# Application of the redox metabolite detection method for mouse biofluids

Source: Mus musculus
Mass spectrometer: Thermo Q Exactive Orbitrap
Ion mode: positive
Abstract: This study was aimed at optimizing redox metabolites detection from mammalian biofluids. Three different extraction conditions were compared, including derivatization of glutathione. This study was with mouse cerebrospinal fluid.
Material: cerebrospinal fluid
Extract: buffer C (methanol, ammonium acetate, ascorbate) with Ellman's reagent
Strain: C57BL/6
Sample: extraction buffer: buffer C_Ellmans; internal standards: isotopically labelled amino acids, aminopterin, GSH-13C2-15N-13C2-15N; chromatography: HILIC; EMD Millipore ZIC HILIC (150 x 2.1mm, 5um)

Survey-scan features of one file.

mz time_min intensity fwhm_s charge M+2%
273.253 2.10 4.5e5 20 1 -
214.180 2.10 2.9e5 29 1 -
240.105 2.10 2.3e5 8 - -
378.987 2.10 1.5e5 11 - -
314.196 2.10 1.4e5 9 - -
177.148 2.10 1.4e5 11 - -
236.149 2.10 1.3e5 9 - -
163.075 2.10 1.3e5 19 - -
301.284 2.10 1.2e5 9 - -
113.060 2.12 3.7e5 18 - -
219.122 2.12 2.2e5 9 - -
200.164 2.12 1.7e5 26 - -
241.169 2.12 1.5e5 14 - -
217.107 2.12 1.4e5 11 - -
264.180 2.12 1.3e5 9 - -
238.099 2.20 7.3e7 12 1 32
220.088 2.20 3.0e5 12 1 31
365.300 2.20 2.6e5 15 1 -
613.350 2.20 1.4e5 14 - -
207.057 2.22 1.3e6 15 1 31
125.015 2.22 1.3e6 14 1 29
238.086 2.22 4.6e5 12 1 29
179.062 2.22 4.6e5 15 1 41
239.097 2.22 3.2e5 12 - -
476.306 2.22 2.7e5 9 1 -
520.332 2.22 2.0e5 9 - -
216.195 2.22 1.9e5 11 - -
226.180 2.25 1.7e6 9 1 -
244.190 2.25 1.4e6 9 1 -
289.248 2.25 7.0e5 9 1 -
128.953 2.25 3.1e5 17 - -
432.280 2.27 4.3e5 9 1 -
343.295 2.27 1.5e5 14 - -
224.083 2.30 4.1e6 12 1 33
172.133 2.30 1.5e5 38 - -
388.254 2.32 4.7e5 11 1 -
212.164 2.35 4.0e5 9 1 -
230.175 2.35 2.1e5 8 - -
275.232 2.35 1.6e5 11 - -
478.300 2.35 1.4e5 9 1 -
